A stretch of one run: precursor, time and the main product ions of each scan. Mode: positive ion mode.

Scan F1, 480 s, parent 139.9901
         M/Z           RA
-------------------------
    116.9737          100
     58.0662           74
     57.9358           26
     83.0615           20
     70.0662           17
     55.0301            9
    123.0935            7
     80.0507            6

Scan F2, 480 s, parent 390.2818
         M/Z           RA
-------------------------
    165.0934          100
    390.2815           79
    164.0856           34
    137.0981           12
    136.0904           12
    372.2700           11
    121.0666            9
    205.1251            7
    344.2750            6
    109.1029            5
    177.0935            4
    166.0970            3
    149.0980            3
    137.0617            3
    203.1097            2
    119.0874            2
     67.0554            2
     95.0869            2

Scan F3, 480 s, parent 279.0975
         M/Z           RA
-------------------------
    279.0972          100
    149.0255           65
    219.0602           37
    201.0494           28
     81.0711            5
    173.0542            5
     57.0709            4
     67.0555            3
     95.0864            2
    205.0198            2
     75.0988            2

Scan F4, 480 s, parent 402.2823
         M/Z           RA
-------------------------
    151.0776          100
    402.2813           74
    191.1095           22
    150.0699           17
    123.0822            9
    137.0618            8
     95.0869            8
    384.2698            6
     81.0710            6
    189.0936            6
    152.0851            5
    149.0980            5
    107.0506            4
    173.0981            4
    177.0933            4
    122.0746            3
    205.1250            3
    135.0822            3
    117.9194            3
    111.0452            3
     66.0805            2

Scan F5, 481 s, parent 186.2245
         M/Z           RA
-------------------------
    186.2243          100
    119.9768           20
    130.1611           19
    118.9689           13
     57.0709            8
     74.0974            7
    116.9532            7
    100.9684            5
    163.9669            5
    134.9641            4
    117.9613            4
     59.9413            3
    115.9555            3
     60.9392            3
    116.9734            2
     50.9238            2
    100.9762            2

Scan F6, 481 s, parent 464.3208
         M/Z           RA
-------------------------
    464.3195          100
    292.3036           86
    310.3147           69
    165.0936           41
    446.3051           37
    165.0568           34
     81.0710           29
     84.0820           28
     95.0870           23
     67.0553           21
     55.0553           20
     69.0708           20
     98.9857           16
     83.0866           13
    149.0981           13
    109.1029           12
    151.0776           11
    166.0966            9
     70.0661            8
     79.0551            8
    155.0122            8
     93.0712            8

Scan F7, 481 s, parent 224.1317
         M/Z           RA
-------------------------
    113.9653          100
    224.1312           99
     93.0712           67
    159.9713           43
    141.9606           36
    165.0570           35
     97.9702           29
    121.0666           25
     79.0553           24
     56.9432           21
     91.0555           20
     72.9381           18
    131.9763           18
     58.0662           15
    155.9770           15
    200.9745           13
     60.0818            9
    119.0508            7
    177.9592            6
     90.9489            5
    114.9497            4
     95.0504            4

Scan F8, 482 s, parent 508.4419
         M/Z           RA
-------------------------
    104.1085          100
    165.0933           70
    165.0571           47
    149.0981           43
    445.3353           26
     86.0977           25
    427.3690           17
    184.0760           17
    205.1259           14
    125.0014           14
     81.0710           13
     60.0819           11
    109.1027           10
    167.0727            8
     69.0708            8
     95.0866            8
     55.0553            6
    151.0777            5
     83.0869            5
     71.0740            4
    287.9723            3
    120.0364            3

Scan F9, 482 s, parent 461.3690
         M/Z           RA
-------------------------
    165.0934          100
     81.0710           23
     95.0868           21
     69.0708           19
    205.1254           17
    149.0981           16
    425.3465           14
     55.0553           13
    109.1029           13
    151.0781           10
    443.3560            9
     67.0553            9
    203.1102            8
    177.0938            8
    137.0978            8
     97.1026            7
    191.1108            7
    179.0719            6
    119.0875            6
     83.0867            6
    163.0771            5
    147.9010            5

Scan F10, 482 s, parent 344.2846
         M/Z           RA
-------------------------
     76.0404          100
    326.2726           40
     69.0709           17
     95.0869           15
     83.0868           12
     81.0711           11
     57.0709           11
     55.0553            9
    135.1185            8
    121.1027            8
     93.0715            7
     97.1026            7
     79.0554            6
    107.0869            6
     67.0552            5
     71.0866            5
    251.2395            4
    109.1027            4
    149.1346            4
    233.2302            4
    107.1270            3
    111.1184            3

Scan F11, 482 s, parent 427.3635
         M/Z           RA
-------------------------
    165.0934          100
    149.0982           22
    205.1256           12
    137.0978           11
     81.0711            9
     95.0867            8
    427.3647            4
    109.1026            4
     69.0709            4
     67.0551            4
    119.0873            3
     83.0865            3
     91.0555            3
    123.1188            3
     79.0554            2
     57.0710            2
     97.1025            2
    105.0714            2

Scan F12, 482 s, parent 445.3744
         M/Z           RA
-------------------------
    165.0934          100
    149.0982           31
    165.0570           13
    205.1253           10
    137.0984           10
    109.1028            5
     81.0710            5
     95.0868            4
     69.0709            4
     67.0553            4
    123.1186            3
    119.0875            3
    151.0776            3
    121.1026            3
     55.0554            3
    427.3656            2

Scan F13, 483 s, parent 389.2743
         M/Z           RA
-------------------------
    165.0934          100
    371.2632           26
    389.2740           17
    205.1253           15
    149.0981           15
     69.0710           14
    203.1093           13
     81.0710           11
    343.2664           11
    177.0936           10
     55.0553           10
    107.0871            9
    109.1028            9
     95.0871            9
    191.1089            9
     83.0867            8
    121.1030            8
    137.0979            7
    199.1144            7
    175.1136            7
    189.0935            6
     93.0713            6

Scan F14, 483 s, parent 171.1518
         M/Z           RA
-------------------------
    171.1515          100
     72.0454           99
     89.0722           98
     83.0867           32
     55.0553           21

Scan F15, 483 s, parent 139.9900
         M/Z           RA
-------------------------
     98.0727          100
     58.0661           60
    116.9736           49
    122.0730           41
     83.0614           27
     99.0566           27
     58.0297           18
     57.9358           15
     97.0773           12
     70.0661           10
     69.0708            9
     72.0816            8
     55.0301            7
    123.0937            7
     99.8640            5
     57.0457            4
     62.9453            4

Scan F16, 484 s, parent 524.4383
         M/Z           RA
-------------------------
    165.0934          100
    443.3577           61
     81.0711           18
     95.0869           16
    149.0984           13
    205.1250           11
    425.3461           11
    163.1143           10
     67.0552            8
    109.1027            8
    461.3665            7
    123.1186            7
     69.0710            6
    137.0977            6
     93.0713            6
    121.1027            6
     83.0867            6
    191.1093            6
     57.0709            5
     55.0553            5
     79.0550            5
    177.0929            4

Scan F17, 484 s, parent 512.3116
         M/Z           RA
-------------------------
    151.0775          100
    126.0236           49
    149.0980           12
     95.0870           11
    123.0822           11
    191.1090           10
    387.2956           10
    374.2404            8
    175.1143            8
     81.0709            8
    189.1301            7
    494.2992            7
     69.0708            7
    369.2833            6
     67.0552            5
    150.1016            5
    512.3108            5
     55.0553            4
    135.0827            3
    108.0128            3
    109.1023            3
     83.0866            3

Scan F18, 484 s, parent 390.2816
         M/Z           RA
-------------------------
    165.0934          100
    390.2813           72
    164.0856           36
    137.0979           12
    372.2705           12
    136.0905           10
    121.0663            9
    205.1256            7
    344.2752            6
    109.1024            5
    149.0983            4
    166.0969            3
     81.0710            3
     93.0711            3
    203.1094            3
    177.0928            3
     69.0707            2

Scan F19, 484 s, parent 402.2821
         M/Z           RA
-------------------------
    151.0775          100
    402.2819           80
    191.1095           17
    150.0697           15
    384.2702           10
     95.0871            9
    123.0826            8
    152.0856            7
    122.0740            6
    189.0937            5
    107.0505            4
     81.0710            3
    177.0934            2
    138.0698            2
     67.0553            2
    135.0824            2
    164.0851            2
    356.2751            2
    137.0613            2
    107.0870            2
     79.0553            2

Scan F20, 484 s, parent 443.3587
         M/Z           RA
-------------------------
    165.0934          100
     81.0710           25
    443.3587           18
     95.0870           17
    149.0983           13
    109.1029           12
     67.0553           10
    205.1251           10
    163.1142           10
     69.0709            9
    137.0981            9
    177.0936            8
     55.0553            7
    191.1093            6
    425.3457            6
    123.1186            5
    119.0871            5
     57.0710            4
    107.0872            4
     83.0867            4
    203.1095            4
     97.1027            4

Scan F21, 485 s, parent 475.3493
         M/Z           RA
-------------------------
    165.0934          100
    205.1252           16
    475.3495           16
    149.0979           16
     95.0868           15
     81.0709           13
    109.1027           13
    137.0983           11
     55.0552           10
     69.0710            9
    163.1141            8
    177.0933            8
     67.0552            8
    429.3410            8
    107.0872            7
    123.1185            5
    411.3293            5
    191.1086            5
     97.1025            5
    203.1092            5
    105.0717            5
    121.1028            5

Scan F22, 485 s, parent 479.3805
         M/Z           RA
-------------------------
    165.0933          100
    443.3578           26
     81.0710           21
     95.0868           16
    205.1253           13
    109.1027           12
    149.0983           11
     69.0709            9
     67.0553            8
    177.0935            8
    137.0982            8
    163.1140            8
    191.1091            7
    425.3463            6
     55.0553            6
     57.0709            5
    123.1185            4
    175.1143            4
     83.0867            4
     97.1025            4
    107.0872            3
    119.0873            3

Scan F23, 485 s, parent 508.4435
         M/Z           RA
-------------------------
    165.0934          100
    149.0982           27
    427.3647           18
    205.1253           10
    445.3326            7
    165.0567            6
     81.0710            6
    167.0726            5
     95.0871            5
    109.1028            4
    137.0983            4
     69.0708            2
     67.0552            2
    151.0774            2
    104.1086            2

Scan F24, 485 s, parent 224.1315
         M/Z           RA
-------------------------
    224.1313          100
    113.9654           99
     93.0712           70
    141.9607           50
    159.9715           46
    165.0570           41
    121.0664           27
     97.9702           26
     56.9433           24
     79.0554           21
     72.9382           19
     91.0555           19
    131.9763           15
    155.9770           14
     58.0662           13
    200.9752           12
     60.0820            9
    177.9590            7
     90.9489            6
    119.0506            6
     95.0504            6
    105.0464            5

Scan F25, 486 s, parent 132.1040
         M/Z           RA
-------------------------
     86.0976          100
     88.0054           23
     89.0032           14
     97.0110           11
     98.0087            6
     69.0710            5
    115.9658            4
    132.1038            3
    117.9611            3
     78.9999            2

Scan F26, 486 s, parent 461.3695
         M/Z           RA
-------------------------
    165.0934          100
     81.0710           19
    443.3578           15
     95.0869           15
    149.0983           12
    109.1028           12
    205.1252           10
    137.0981            8
     69.0709            8
    163.1141            8
     67.0553            8
    177.0936            6
    191.1092            6
    123.1186            6
     55.0553            6
    119.0872            4
    425.3484            4
     83.0867            4
     57.0709            4
    121.1031            3
    107.0871            3
     97.1026            3

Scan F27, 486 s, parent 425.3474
         M/Z           RA
-------------------------
    165.0933          100
    425.3462           26
     81.0710           17
    189.0938           13
    149.0983           11
     69.0710           10
    175.0776            9
     95.0869            9
    109.1027            8
    217.1244            7
    245.1575            7
     55.0552            6
    107.0868            6
     67.0553            5
    137.0982            5
     83.0865            5
    203.1101            5
    191.1100            5
    163.1134            5
    205.1259            5
    119.0873            4
    105.0711            4

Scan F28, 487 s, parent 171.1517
         M/Z           RA
-------------------------
     72.0454          100
     89.0722           82
    171.1515           75
     83.0867           30
     55.0554           20
    100.1135            8
    169.0503            3

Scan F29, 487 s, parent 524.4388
         M/Z           RA
-------------------------
    165.0934          100
    443.3577           71
     81.0710           15
    425.3469           14
    205.1250           14
    149.0982           13
     95.0869           12
    109.1029            8
    461.3721            6
     69.0709            6
    163.1136            6
    177.0937            6
     67.0553            5
    191.1093            5
    137.0981            4
    123.1189            3
    189.1300            3
     83.0867            3
     55.0554            3
     93.0713            3
    107.0871            2
    137.1343            2

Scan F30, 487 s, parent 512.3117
         M/Z           RA
-------------------------
    151.0775          100
    126.0237           49
    123.0822           12
    191.1093            9
     95.0869            9
    387.2937            8
    374.2404            7
    175.1144            7
    494.3000            6
    189.1298            5
     81.0710            4
     67.0553            4
    362.2418            4
    108.0130            4
     83.0867            4
    369.2836            4
    161.0981            3
    512.3121            3
    135.0825            3
     55.0553            3
    165.0931            3
    205.1255            2

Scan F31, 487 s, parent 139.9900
         M/Z           RA
-------------------------
     58.0662          100
    116.9737           67
     83.0615           23
     57.9359           14
     69.0710           14
     70.0662           12
     72.0818           11
     55.0301           10
    134.8583            7
    123.0417            7
     89.9100            5
     82.9084            5
     50.9780            4

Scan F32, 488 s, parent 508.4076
         M/Z           RA
-------------------------
    165.0934          100
    149.0983           25
    445.3358           23
    427.3658           20
    167.0725           16
     95.0871            9
     81.0711            8
    109.1027            8
    205.1251            7
    151.0774            6
    123.1186            5
     69.0709            5
    137.0981            4
     93.0713            3
    189.0936            3
     55.0554            3
     67.0552            3
     83.0866            3
    179.1106            3
    345.2852            2
    137.1345            2

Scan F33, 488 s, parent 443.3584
         M/Z           RA
-------------------------
    165.0934          100
     81.0710           21
    443.3571           18
     95.0869           17
    149.0983           13
    109.1027           12
    205.1247            9
    177.0936            9
    163.1139            9
    137.0980            8
     67.0553            7
    123.1185            7
     69.0709            7
     55.0553            6
    191.1093            5
     83.0865            4
    107.0869            4
    119.0872            4
    425.3474            4
     57.0709            4
     97.1026            3
    175.1140            3

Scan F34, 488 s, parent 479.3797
         M/Z           RA
-------------------------
    165.0934          100
    443.3570           13
     81.0710           13
    164.0855           10
    166.0968           10
    137.0983           10
    479.3768            8
    205.1252            8
     95.0870            8
    109.1027            7
    149.0983            6
    461.3651            6
     69.0710            5
     67.0553            5
    163.1140            5
    387.2951            5
    177.0933            5
    136.0902            4
    191.1095            3
    123.1187            3
    119.0872            3
    425.3484            3

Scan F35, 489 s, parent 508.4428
         M/Z           RA
-------------------------
    165.0934          100
    445.3366           69
    167.0726           44
    149.0983           24
     81.0710           18
    427.3644           15
     95.0869           15
    151.0775           13
    109.1027           13
    427.3231           11
     69.0710            9
    189.0940            8
    123.1186            8
    137.0619            6
    205.1255            6
     67.0552            6
     55.0552            6
     83.0867            6
    203.1097            5
    179.1094            4
     93.0709            4
    137.1345            4

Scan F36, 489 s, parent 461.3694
         M/Z           RA
-------------------------
    165.0934          100
     81.0710           19
    443.3578           14
     95.0869           13
    149.0983           10
    109.1028           10
    137.0981            9
    205.1250            8
     67.0553            7
    177.0936            7
    163.1141            6
     69.0709            6
    123.1185            6
    191.1093            5
     55.0553            5
     83.0866            4
    425.3476            4
     57.0710            3
    135.0821            3
    119.0875            3
    121.1027            3
    107.0868            3

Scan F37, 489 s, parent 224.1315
         M/Z           RA
-------------------------
    113.9653          100
    224.1312           88
     93.0712           61
    159.9714           47
    141.9607           42
    165.0570           36
     56.9433           26
     79.0554           25
    121.0665           24
     97.9702           24
    131.9761           18
     72.9382           17
     91.0556           16
     58.0662           11
    155.9770           11
     60.0818            9
    200.9754            9
    119.0508            8
     90.9488            6
     96.9389            5
    177.9586            4
     77.0396            3

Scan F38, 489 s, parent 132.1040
         M/Z           RA
-------------------------
     86.0976          100
     88.0055           18
     89.0033           12
     97.0110            9
     69.0709            7
    115.9657            5
     98.0087            4
     72.0820            3

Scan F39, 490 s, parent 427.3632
         M/Z           RA
-------------------------
    165.0934          100
    149.0981           16
    205.1253           13
     95.0869            9
     81.0710            8
    137.0981            8
    109.1027            6
     67.0551            4
    427.3657            4
     69.0709            4
    337.2128            3
     83.0867            3
    137.1343            3
    189.1193            3
    107.0874            3
     64.0568            2
     93.0708            2

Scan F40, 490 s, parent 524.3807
         M/Z           RA
-------------------------
    184.0760          100
    165.0934           98
    443.3579           53
     86.0976           30
    387.2940           23
    125.0017           22
     81.0710           15
    425.3470           14
    205.1250           13
    149.0983           12
     95.0869           12
    109.1028           10
    137.0981            8
     69.0708            8
    163.1139            7
    177.0932            6
    123.1185            6
     60.0819            5
    191.1091            5
     67.0552            5
    461.3668            4
     55.0553            4

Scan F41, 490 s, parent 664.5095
         M/Z           RA
-------------------------
    201.1513          100
    183.1406           92
    109.1029           71
    127.1136           56
    165.1298           29
     67.0553           25
     81.0710           25
     95.0869           23
    147.1191           18
    137.1341           18
    107.0869           15
    401.2953           10
    105.0714           10
    219.1622            8
     85.0660            7
    103.0404            6
     55.0552            6
    383.2839            6
     93.0710            6
     57.0710            5
    109.0665            5
     83.0865            4

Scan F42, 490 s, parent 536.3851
         M/Z           RA
-------------------------
    151.0775          100
    472.3849           67
    108.0493           59
    322.3147           40
    386.3141           31
    536.3839           27
     89.0609           23
     57.0709           19
    334.3130           15
    133.0879           14
     71.0865           14
     69.0709           12
     95.0867           12
     81.0711           10
    177.1146            8
     59.0614            8
    398.3141            8
    104.1086            8
    112.0772            8
     83.0867            8
     97.1026            7
     85.1022            7

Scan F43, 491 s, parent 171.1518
         M/Z           RA
-------------------------
    171.1517          100
     72.0455           85
     89.0723           83
     83.0867           29
     55.0553           17
    100.1137            5
     51.0471            2

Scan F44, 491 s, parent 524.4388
         M/Z           RA
-------------------------
    184.0760          100
    165.0935           97
    387.2944           63
     86.0977           34
    125.0017           30
     81.0711           24
    443.3586           23
     95.0870           18
    425.3470           14
    149.0980           14
    205.1254           12
     69.0710           11
    109.1027           10
     60.0819            9
     93.0713            8
    163.1141            7
    191.1093            7
     57.0709            7
    177.0933            7
    219.1409            6
     67.0553            6
    123.1187            6

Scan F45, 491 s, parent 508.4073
         M/Z           RA
-------------------------
    445.3368          100
    167.0726           72
    165.0934           32
     95.0870           27
     81.0710           26
    427.3234           25
    151.0779           23
    109.1027           19
     69.0710           16
    189.0943           15
    123.1184           12
    149.0983           12
     67.0553           10
    137.0617            9
     93.0713            9
     55.0553            8
    205.1250            8
    207.1048            7
    137.1347            7
     83.0868            6
     97.1025            6
    203.1096            6

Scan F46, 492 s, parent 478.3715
         M/Z           RA
-------------------------
    165.0933          100
    478.3721           34
    164.0855           26
    460.3607           20
    137.0981           11
    136.0902            9
    442.3507            9
    205.1255            7
    121.0664            6
    109.1028            5
    166.0970            4
    402.3181            3
     81.0710            3
     67.0553            3
    119.0872            2
     95.0867            2
    149.0980            2
    430.3515            2

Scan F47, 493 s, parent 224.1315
         M/Z           RA
-------------------------
    224.1311          100
    113.9653           81
     93.0712           67
    159.9715           46
    141.9607           39
    165.0570           33
     79.0553           22
     97.9701           22
     91.0555           20
     56.9433           20
    121.0665           19
    131.9765           16
     58.0662           14
     72.9382           14
    155.9768           12
    200.9754           10
     60.0818            6
    119.0511            6
     95.0504            6
     90.9489            5
    114.9497            5
    177.9589            4

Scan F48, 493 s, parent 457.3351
         M/Z           RA
-------------------------
    457.3321          100
    285.2458           33
     57.0709           12
     95.0866            9
    123.1186            8
     71.0865            7
    321.2816            7
     81.0712            6
     98.9854            5
    322.2836            5
     67.0553            5
    121.1026            4
    165.0939            4
    202.2314            4
     69.0706            4
    408.1379            4
     93.0707            3
    253.1078            3
     91.9641            3
     71.0223            3

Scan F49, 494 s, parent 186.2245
         M/Z           RA
-------------------------
    186.2242          100
    130.1610           16
    119.9769           15
    118.9691           11
     57.0709            9
     74.0975            4
    116.9538            3
    163.9677            3
    121.9681            2
     59.9418            2
    100.9683            2
    117.9617            2
     74.9207            2
    118.9771            2
     90.8813            2
     56.9008            1

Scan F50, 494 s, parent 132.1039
         M/Z           RA
-------------------------
     86.0976          100
     88.0055           20
     89.0032           11
     97.0110            7
     69.0709            6
     98.0086            6
    115.9658            4
    132.1036            3

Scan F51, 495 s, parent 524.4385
         M/Z           RA
-------------------------
    461.3691          100
    165.0934           55
    184.0760           43
    139.0775           33
    387.2933           25
    443.3575           23
    121.0665           22
     81.0710           21
     69.0709           21
     95.0869           21
    149.0981           15
     86.0978           14
    109.1026           13
     83.0867           13
    127.0773           12
    425.3460           11
    125.0017           10
    177.0933            9
    339.2933            8
     57.0709            8
    205.1249            8
    123.1188            8

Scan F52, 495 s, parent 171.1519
         M/Z           RA
-------------------------
     72.0454          100
     89.0722           95
    171.1517           88
     83.0866           30
     55.0553           19
    100.1137            9
    148.9706            4
    120.8763            4
     95.0028            3

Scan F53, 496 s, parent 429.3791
         M/Z           RA
-------------------------
    165.0934          100
    149.0982           12
    137.0983           12
    109.1027            6
     69.0709            5
     67.0554            4
    205.1255            4
     81.0710            4
     95.0868            4
     83.0867            4
    115.0382            2
    429.3759            2
     55.0552            2
    179.1093            2
     57.0709            2

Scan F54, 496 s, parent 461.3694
         M/Z           RA
-------------------------
    139.0772          100
    165.0932           95
    443.3584           73
    121.0666           68
    461.3681           66
    149.0981           58
     69.0709           55
    127.0770           55
     81.0711           39
     95.0870           35
     83.0867           29
    109.1028           26
     55.0552           25
     57.0709           24
    151.0773           21
     67.0553           18
     93.0712           16
    125.0615           15
     97.1026           14
    177.0936           14
    119.0873           13
    415.3616           13

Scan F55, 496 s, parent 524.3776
         M/Z           RA
-------------------------
    104.1085          100
    184.0760           87
     86.0976           49
    524.3786           34
    461.3689           28
    125.0016           26
     60.0818           17
    139.0775            9
    121.0665            8
    165.0933            8
    506.3678            7
     81.0711            6
     69.0710            6
     57.0710            6
     71.0740            6
    443.3580            5
     95.0868            5
    127.0771            4
     98.9855            3
     71.0866            3
     83.0867            3
     55.0553            3

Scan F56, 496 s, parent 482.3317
         M/Z           RA
-------------------------
    341.3093          100
     57.0709           35
     62.0611           26
     71.0866           19
    310.3142           15
     85.1025           12
     95.0868           11
     81.0709            8
    421.2780            8
     83.0867            7
    464.3210            7
     98.9855            6
    155.0123            5
     57.0345            5
     97.1025            4
     67.0552            4
    109.1029            3
     55.0551            3
    320.0635            3
    329.0812            3
    218.9615            2
    147.9129            2

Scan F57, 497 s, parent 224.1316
         M/Z           RA
-------------------------
    113.9654          100
    224.1313           91
     93.0712           61
    159.9715           58
    141.9607           47
    165.0569           33
     97.9701           31
     56.9433           24
    121.0665           23
     79.0553           19
    131.9761           18
     72.9381           18
     91.0555           17
    155.9769           16
     58.0662           14
    200.9753            9
    177.9589            9
     95.0505            6
     60.0819            6
    119.0511            6
    114.9496            5
    132.9607            4

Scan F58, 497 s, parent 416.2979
         M/Z           RA
-------------------------
    165.0934          100
    416.2971           79
    164.0855           29
    136.0899            9
    137.0981            8
    121.0666            7
    205.1258            4
    398.2855            4
    191.1088            4
     95.0866            3
    203.1090            3
    109.1023            3
    406.9908            3
     81.0708            3
     96.0811            2
     51.0347            2

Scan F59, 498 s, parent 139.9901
         M/Z           RA
-------------------------
     58.0662          100
    116.9736           67
     83.0616           40
     70.0662           17
     55.0301           14
     69.0710           12
     57.9358           12
    123.0934           10
     72.0818            9
     71.9461            6
     51.0811            5

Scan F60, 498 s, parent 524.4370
         M/Z           RA
-------------------------
    104.1085          100
    184.0760           88
     86.0976           47
    125.0017           25
     60.0818           16
    461.3686           11
    506.3678            9
     71.0741            4
    165.0932            4
    139.0771            4
     57.0709            4
     98.9855            3
    121.0666            3
     69.0708            3
     71.0866            3
     95.0868            3
     81.0710            2
    443.3590            2

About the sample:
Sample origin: Mus musculus
Acquired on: Q Exactive
Study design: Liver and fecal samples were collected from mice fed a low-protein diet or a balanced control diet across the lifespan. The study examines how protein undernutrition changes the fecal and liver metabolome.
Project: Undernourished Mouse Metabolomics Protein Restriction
